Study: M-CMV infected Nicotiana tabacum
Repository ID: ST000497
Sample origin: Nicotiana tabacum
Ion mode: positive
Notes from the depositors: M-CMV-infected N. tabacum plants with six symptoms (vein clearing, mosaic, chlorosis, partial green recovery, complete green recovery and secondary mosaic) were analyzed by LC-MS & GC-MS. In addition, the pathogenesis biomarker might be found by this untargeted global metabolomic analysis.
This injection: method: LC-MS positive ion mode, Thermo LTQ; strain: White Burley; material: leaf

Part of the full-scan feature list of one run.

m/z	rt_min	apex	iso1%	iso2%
792.5	5.73	9.9e3	-	-
544.4	5.73	9.3e3	-	-
389.5	5.73	9.2e3	-	-
655.7	5.73	9.1e3	-	-
95.5	5.74	5.4e4	-	-
702.7	5.74	5.2e4	-	-
827.8	5.74	3.8e4	-	-
773.8	5.74	2.9e4	31	-
969.8	5.74	2.9e4	47	-
704.2	5.74	2.4e4	70	-
892.8	5.74	2.3e4	-	-
447.5	5.74	2.1e4	-	-
820.7	5.74	2.1e4	-	-
821.8	5.74	2.0e4	-	-
793.6	5.74	1.7e4	-	-
565.6	5.74	1.7e4	-	-
918.8	5.74	1.7e4	-	-
989.9	5.74	1.5e4	70	-
850.6	5.74	1.4e4	-	-
763.8	5.74	1.4e4	-	-
852.8	5.74	1.4e4	-	-
767.8	5.74	1.3e4	-	-
578.4	5.74	1.2e4	-	-
988.6	5.74	1.2e4	-	-
626.8	5.74	1.1e4	-	-
708.9	5.74	9.7e3	-	-
783.7	5.75	4.4e4	72	-
822.7	5.75	2.3e4	79	-
991.9	5.75	1.4e4	-	-
915.0	5.75	1.3e4	-	-
975.8	5.75	4.6e4	70	-
629.9	5.75	3.6e4	-	-
609.6	5.75	1.6e4	-	-
970.4	5.75	1.5e4	81	-
998.3	5.75	1.2e4	-	-
898.8	5.75	1.2e4	-	-
895.8	5.76	3.2e4	-	-
612.5	5.76	3.2e4	-	-
728.7	5.76	1.3e4	-	-
761.0	5.76	9.9e3	-	-
